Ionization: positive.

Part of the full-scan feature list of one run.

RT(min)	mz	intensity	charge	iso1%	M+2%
16.79	730.671	3.0e1	-	-	-
16.79	551.145	6.3e1	-	-	-
16.79	391.262	6.1e1	-	-	-
16.79	563.490	3.4e1	-	-	-
16.79	580.138	2.4e1	-	-	-
16.79	901.654	2.0e1	-	-	-
16.79	611.461	1.8e1	-	-	-
16.79	507.429	1.6e1	-	-	-
16.80	658.567	4.3e1	-	-	-
16.80	609.561	4.3e1	-	-	-
16.80	536.472	4.2e1	-	-	-
16.80	656.550	3.1e1	-	-	-
16.80	521.101	3.1e1	-	-	-
16.80	572.488	2.3e1	-	-	-
16.81	538.492	6.8e1	-	-	-
16.81	590.516	6.3e1	-	-	-
16.81	627.506	3.2e1	-	-	-
16.81	102.132	2.9e1	-	-	-
16.81	797.599	1.5e1	-	-	-
16.82	562.499	5.0e1	-	-	-
16.82	646.575	4.7e1	-	-	-
16.82	579.521	4.2e1	-	-	-
16.82	692.634	4.1e1	-	-	-
16.82	702.621	3.8e1	-	-	-
16.82	575.492	3.2e1	-	-	-
16.82	520.442	2.3e1	-	-	-
16.82	482.445	1.9e1	-	-	-
16.83	634.570	6.7e1	-	-	-
16.83	568.539	6.3e1	-	-	-
16.83	603.517	4.5e1	-	-	-
16.83	629.526	4.2e1	-	-	-
16.83	534.471	3.8e1	-	-	-
16.83	621.385	2.9e1	-	-	-
16.84	158.966	3.5e1	-	-	-
16.84	659.561	3.0e1	-	-	-
16.84	720.676	1.9e1	-	-	-
16.84	197.969	1.5e1	-	-	-
16.84	602.517	5.4e1	-	-	-
16.84	540.510	4.6e1	-	-	-
16.85	582.542	6.9e1	-	-	-
16.85	634.581	6.9e1	-	-	-
16.85	644.558	5.0e1	-	-	-
16.85	591.511	4.5e1	-	-	-
16.85	619.546	4.5e1	-	-	-
16.85	645.544	4.0e1	-	-	-
16.85	129.988	3.5e1	-	-	-
16.85	512.475	3.4e1	-	-	-
16.85	182.189	3.0e1	-	-	-
16.85	695.659	2.7e1	-	-	-
16.86	564.508	7.2e1	1	59	-
16.86	537.477	4.0e1	-	-	-
16.86	642.546	3.5e1	-	-	-
16.86	561.477	3.3e1	-	-	-
16.86	511.463	2.6e1	-	-	-
16.86	443.306	2.2e1	-	-	-
16.87	580.536	8.1e1	-	-	-
16.87	632.559	8.0e1	-	-	-
16.87	566.516	7.0e1	-	-	-
16.87	568.527	6.6e1	-	-	-
16.87	678.617	4.8e1	-	-	-
16.87	692.642	4.8e1	-	-	-
16.87	670.565	3.6e1	-	-	-
16.87	522.463	3.6e1	-	-	-
16.87	589.494	3.4e1	-	-	-
16.87	545.428	2.9e1	-	-	-
16.87	443.298	2.1e1	-	-	-
16.88	646.579	5.7e1	-	-	-
16.88	534.464	4.6e1	-	-	-
16.88	617.524	4.4e1	-	-	-
16.88	588.501	4.4e1	-	-	-
16.88	510.459	3.7e1	-	-	-
16.88	427.262	3.7e1	-	-	-
16.88	487.331	2.5e1	-	-	-
16.88	236.969	2.0e1	-	-	-
16.89	642.527	3.4e1	-	-	-
16.89	129.993	2.4e1	-	-	-
16.89	599.475	2.3e1	-	-	-
16.89	471.303	2.2e1	-	-	-
16.89	597.435	1.9e1	-	-	-
16.89	521.453	1.8e1	-	-	-
16.90	226.946	7.2e1	-	-	-
16.90	590.512	6.7e1	-	-	-
16.90	638.598	6.3e1	-	-	-
16.90	563.478	4.5e1	-	-	-
16.90	609.549	4.4e1	-	-	-
16.90	628.544	4.2e1	-	-	-
16.90	672.585	4.2e1	-	-	-
16.90	637.590	3.9e1	-	-	-
16.90	686.593	3.5e1	-	-	-
16.90	508.445	3.1e1	-	-	-
16.90	539.494	2.8e1	-	-	-
16.90	634.565	7.9e1	-	-	-
16.90	524.474	4.3e1	-	-	-
16.90	577.507	4.0e1	-	-	-
16.90	640.545	3.7e1	-	-	-
16.90	158.963	3.5e1	-	-	-
16.90	553.515	3.0e1	-	-	-
16.90	533.441	2.3e1	-	-	-
16.90	482.436	2.0e1	-	-	-
16.90	186.145	1.8e1	-	-	-
16.90	362.904	1.8e1	-	-	-
16.91	650.609	6.2e1	-	-	-
16.91	562.486	5.4e1	-	-	-
16.91	550.497	5.3e1	-	-	-
16.91	601.496	3.0e1	-	-	-
16.91	518.432	2.1e1	-	-	-
16.91	571.427	1.7e1	-	-	-
16.92	265.951	5.3e1	-	-	-
16.92	658.576	4.6e1	-	-	-
16.92	708.676	2.9e1	-	-	-
16.92	657.538	2.8e1	-	-	-
16.93	592.528	6.9e1	-	-	-
16.93	610.579	6.4e1	-	-	-
16.93	574.492	4.9e1	-	-	-
16.93	548.469	4.5e1	-	-	-
16.93	540.500	4.1e1	-	-	-
16.93	645.553	3.1e1	-	-	-
16.93	549.475	2.6e1	-	-	-
16.93	701.614	2.1e1	-	-	-
16.93	430.893	1.8e1	-	-	-
16.93	259.136	1.5e1	-	-	-
16.94	594.548	8.1e1	1	54	-
16.94	618.553	6.4e1	-	-	-
16.94	226.949	5.7e1	-	-	-
16.94	633.562	5.0e1	-	-	-
16.94	619.554	4.7e1	-	-	-
16.94	273.161	4.5e1	-	-	-
16.94	694.628	3.6e1	-	-	-
16.94	537.481	2.3e1	-	-	-
16.94	482.431	1.7e1	-	-	-
16.95	568.536	6.7e1	-	-	-
16.95	581.542	4.8e1	-	-	-
16.95	441.279	3.9e1	-	-	-
16.95	614.507	4.3e1	-	-	-
16.95	146.984	2.9e1	-	-	-
16.95	714.636	1.8e1	-	-	-
16.95	901.670	1.5e1	-	-	-
16.96	609.564	4.1e1	-	-	-
16.96	550.486	3.8e1	-	-	-
16.96	419.301	2.6e1	-	-	-
16.96	102.095	2.1e1	-	-	-
16.97	566.517	5.6e1	-	-	-
16.97	952.495	3.1e1	-	-	-
16.97	575.479	2.5e1	-	-	-
16.98	581.537	3.3e1	-	-	-
16.98	821.476	2.8e1	-	-	-
16.98	221.170	2.8e1	-	-	-
16.98	625.484	2.2e1	-	-	-
16.98	951.464	1.6e1	-	-	-
16.99	431.299	5.1e1	-	-	-
16.99	611.467	1.8e1	-	-	-
16.99	512.487	1.8e1	-	-	-
17.00	392.292	7.0e1	-	-	-
17.00	254.237	6.0e1	-	-	-
17.00	240.226	5.8e1	-	-	-
17.00	390.279	5.5e1	-	-	-
17.00	193.155	5.3e1	-	-	-
17.01	613.449	8.0e1	-	-	-
17.01	342.402	5.9e1	-	-	-
17.01	267.171	4.8e1	-	-	-
17.01	555.396	1.8e1	-	-	-
17.01	458.305	1.5e1	-	-	-
17.01	956.522	5.3e1	-	-	-
17.01	211.167	4.3e1	-	-	-
17.02	957.492	5.9e1	-	-	-
17.02	653.517	2.5e1	-	-	-
17.02	639.503	1.9e1	-	-	-
17.02	103.960	1.7e1	-	-	-
17.03	1027.471	6.6e1	1	75	-
17.04	688.617	4.3e1	-	-	-
17.04	587.473	3.7e1	-	-	-
17.04	427.270	3.4e1	-	-	-
17.04	611.584	3.2e1	-	-	-
17.05	658.573	4.0e1	-	-	-
17.05	512.481	3.6e1	-	-	-
17.05	915.374	3.5e1	-	-	-
17.05	215.123	2.3e1	-	-	-
17.06	229.131	3.6e1	-	-	-
17.06	612.579	2.9e1	-	-	-
17.06	570.542	2.6e1	-	-	-
17.06	1067.467	2.0e1	-	-	-
17.06	893.412	7.8e1	1	58	-
17.06	650.603	7.6e1	-	-	-
17.06	413.237	6.9e1	-	-	-
17.06	644.549	6.0e1	-	-	-
17.06	524.475	5.1e1	-	-	-
17.06	967.430	1.7e1	-	-	-
17.07	664.613	7.3e1	-	-	-
17.07	540.504	5.9e1	-	-	-
17.07	548.471	4.7e1	-	-	-
17.07	537.468	3.1e1	-	-	-
17.07	789.452	3.0e1	-	-	-
17.07	558.461	2.5e1	-	-	-
17.07	888.440	2.4e1	-	-	-
17.08	550.492	7.8e1	-	-	-
17.08	660.589	6.1e1	-	-	-
17.08	704.643	5.9e1	-	-	-
17.08	567.519	5.2e1	-	-	-
17.08	525.489	3.4e1	-	-	-
17.08	663.616	3.2e1	-	-	-
17.08	514.495	2.3e1	-	-	-
17.08	707.666	2.1e1	-	-	-
17.08	146.979	2.1e1	-	-	-
17.08	792.529	1.6e1	-	-	-
17.09	624.591	7.8e1	-	-	-
17.09	630.543	7.4e1	-	-	-
17.09	593.530	5.5e1	-	-	-
17.09	583.546	4.1e1	-	-	-
17.09	551.486	3.8e1	-	-	-
17.09	659.591	3.3e1	-	-	-
17.09	726.621	2.3e1	-	-	-
17.09	916.394	1.8e1	-	-	-
17.10	568.536	8.0e1	-	-	-
17.10	690.632	5.9e1	-	-	-
17.10	853.390	5.8e1	1	74	-
17.10	368.374	5.4e1	-	-	-
17.10	603.517	5.1e1	-	-	-
17.10	716.630	4.8e1	-	-	-
17.10	689.611	3.4e1	-	-	-
17.10	520.457	3.2e1	-	-	-
17.10	229.138	3.1e1	-	-	-
17.10	859.518	2.9e1	-	-	-
17.10	102.094	2.2e1	-	-	-
17.10	749.462	1.7e1	-	-	-
17.10	470.439	1.6e1	-	-	-
17.10	275.156	1.5e1	-	-	-
17.11	644.557	7.4e1	-	-	-
17.11	574.480	5.2e1	-	-	-
17.11	686.616	4.4e1	-	-	-
17.11	215.121	3.2e1	-	-	-
17.11	532.454	2.8e1	-	-	-
17.11	102.134	2.4e1	-	-	-
17.12	646.579	7.3e1	-	-	-
17.12	560.475	4.4e1	-	-	-
17.12	544.454	2.5e1	-	-	-
17.12	1104.627	2.0e1	-	-	-
17.12	103.959	1.8e1	-	-	-
17.12	492.417	1.7e1	-	-	-
17.12	562.500	6.3e1	-	-	-
17.12	747.462	5.8e1	-	-	-
17.12	702.624	5.2e1	-	-	-
17.12	537.482	4.3e1	-	-	-
17.12	522.471	4.1e1	-	-	-
17.12	561.472	3.7e1	-	-	-
17.12	677.619	3.4e1	-	-	-
17.12	736.480	2.7e1	-	-	-
17.12	742.647	2.3e1	-	-	-
17.13	672.581	6.9e1	-	-	-
17.13	742.441	6.6e1	-	-	-
17.13	550.485	6.3e1	-	-	-
17.13	700.604	4.2e1	-	-	-
17.13	551.495	4.1e1	-	-	-
17.13	469.892	3.8e1	-	-	-
17.13	572.468	3.3e1	-	-	-
17.13	744.688	2.9e1	-	-	-
17.13	102.097	2.3e1	-	-	-
17.13	480.419	1.8e1	-	-	-
17.13	1007.432	1.5e1	-	-	-
17.13	1066.496	1.5e1	-	-	-
17.14	582.549	8.1e1	-	-	-
17.14	660.595	7.3e1	-	-	-
17.14	688.621	6.2e1	-	-	-
17.14	602.520	5.7e1	-	-	-
17.14	635.571	5.1e1	-	-	-
17.14	523.468	3.5e1	-	-	-
17.14	535.459	3.5e1	-	-	-
17.14	549.481	3.4e1	-	-	-
17.14	186.144	2.4e1	-	-	-
17.14	217.100	2.3e1	-	-	-
17.14	391.267	1.8e1	-	-	-
17.15	684.154	7.3e1	1	57	52
17.15	526.500	5.2e1	-	-	-
17.15	637.588	4.5e1	-	-	-
17.15	506.435	2.8e1	-	-	-
17.15	687.143	2.4e1	-	-	-
17.15	533.445	2.4e1	-	-	-
17.16	609.567	6.0e1	-	-	-
17.16	686.603	4.7e1	-	-	-
17.16	668.580	4.4e1	-	-	-
17.16	611.577	4.2e1	-	-	-
17.16	893.402	4.2e1	-	-	-
17.16	760.674	2.7e1	-	-	-
17.17	442.280	7.9e1	-	-	-
17.17	621.567	6.3e1	-	-	-
17.17	615.503	4.7e1	-	-	-
17.17	734.707	3.5e1	-	-	-
17.17	934.447	3.2e1	-	-	-
17.17	304.961	3.1e1	-	-	-
17.17	860.538	2.2e1	-	-	-
17.17	365.869	1.9e1	-	-	-
17.17	492.425	1.8e1	-	-	-
17.17	468.434	1.6e1	-	-	-
17.17	624.598	6.5e1	-	-	-
17.17	647.575	6.2e1	-	-	-
17.17	605.536	6.1e1	-	-	-
17.17	581.547	6.0e1	-	-	-
17.17	577.501	5.3e1	-	-	-
17.17	420.302	5.0e1	-	-	-
17.17	642.538	4.7e1	-	-	-
17.17	643.544	4.5e1	-	-	-
17.17	546.457	4.4e1	-	-	-
17.17	601.504	3.9e1	-	-	-
17.17	362.908	3.6e1	-	-	-
17.17	657.549	3.5e1	-	-	-
17.17	494.430	2.7e1	-	-	-
17.17	509.447	2.3e1	-	-	-
17.18	616.530	7.7e1	-	-	-
17.18	595.544	6.7e1	-	-	-
17.18	656.559	5.6e1	-	-	-
17.18	614.514	5.4e1	-	-	-
17.18	569.547	4.2e1	-	-	-
17.18	720.669	4.0e1	-	-	-
17.18	587.489	3.6e1	-	-	-
17.18	698.160	3.1e1	-	-	-
17.18	102.132	2.8e1	-	-	-
17.18	518.426	2.2e1	-	-	-
17.19	554.518	7.4e1	-	-	-
17.19	690.619	7.3e1	-	-	-
17.19	700.618	5.0e1	-	-	-
17.19	551.490	4.2e1	-	-	-
17.19	600.493	4.2e1	-	-	-
17.19	859.535	3.6e1	-	-	-
17.19	542.523	2.7e1	-	-	-
17.19	697.611	2.3e1	-	-	-
17.20	661.585	4.5e1	-	-	-
17.20	717.621	3.3e1	-	-	-
17.20	186.146	2.1e1	-	-	-
17.20	103.963	2.1e1	-	-	-
17.21	548.475	6.1e1	-	-	-
17.21	694.624	5.7e1	-	-	-
17.21	658.567	5.5e1	-	-	-
17.21	670.573	4.3e1	-	-	-
17.21	561.463	3.9e1	-	-	-
17.21	673.577	3.7e1	-	-	-
17.21	570.555	3.7e1	-	-	-
17.21	675.606	3.6e1	-	-	-
17.21	768.654	2.3e1	-	-	-
17.21	511.472	1.9e1	-	-	-
17.22	540.503	6.9e1	-	-	-
17.22	630.549	6.8e1	-	-	-
17.22	536.478	6.3e1	-	-	-
17.22	589.507	5.2e1	-	-	-
17.22	129.991	4.9e1	-	-	-
17.22	629.519	4.8e1	-	-	-
17.22	684.581	4.3e1	-	-	-
17.22	422.315	3.4e1	-	-	-
17.22	539.498	3.4e1	-	-	-
17.22	901.650	2.0e1	-	-	-
17.23	617.525	5.9e1	-	-	-
17.23	631.543	5.8e1	-	-	-
17.23	583.562	3.5e1	-	-	-
17.23	537.867	1.8e1	-	-	-
17.23	359.208	1.7e1	-	-	-
17.23	605.532	6.1e1	-	-	-
17.23	716.637	4.9e1	-	-	-
17.23	553.508	4.9e1	-	-	-
17.23	522.462	4.8e1	-	-	-
17.23	639.610	4.1e1	-	-	-
17.23	682.570	3.8e1	-	-	-
17.23	643.526	3.7e1	-	-	-
17.23	535.465	3.6e1	-	-	-
17.23	486.468	1.7e1	-	-	-
17.24	554.526	7.4e1	1	44	-
17.24	678.622	7.4e1	-	-	-
17.24	619.538	6.4e1	-	-	-
17.24	534.467	5.0e1	-	-	-
17.24	615.515	4.6e1	-	-	-
17.24	584.570	4.0e1	-	-	-
17.24	532.444	3.9e1	-	-	-
17.24	671.578	3.7e1	-	-	-
17.24	728.646	3.5e1	-	-	-
17.24	717.656	3.5e1	-	-	-
17.24	496.457	3.1e1	-	-	-
17.25	562.490	7.1e1	-	-	-
17.25	658.578	6.5e1	-	-	-
17.25	712.592	3.8e1	-	-	-
17.25	558.451	3.6e1	-	-	-
17.25	470.451	1.7e1	-	-	-
17.25	393.277	1.6e1	-	-	-
17.26	593.531	7.2e1	-	-	-
17.26	644.560	7.0e1	-	-	-
17.26	633.551	5.8e1	-	-	-
17.26	574.494	5.8e1	-	-	-
17.26	551.483	4.9e1	-	-	-
17.26	572.471	4.1e1	-	-	-
17.26	893.415	2.4e1	-	-	-
17.26	519.416	2.4e1	-	-	-
17.26	961.450	2.0e1	-	-	-
17.26	488.339	1.6e1	-	-	-
17.27	421.306	7.3e1	-	-	-
17.27	548.483	5.2e1	-	-	-
17.27	506.433	2.8e1	-	-	-
17.27	773.716	2.5e1	-	-	-
17.27	527.499	1.8e1	-	-	-
17.28	538.493	8.0e1	-	-	-
17.28	692.633	6.9e1	-	-	-
17.28	602.512	6.3e1	-	-	-
17.28	575.483	5.4e1	-	-	-
17.28	649.602	5.0e1	-	-	-
17.28	599.493	4.0e1	-	-	-
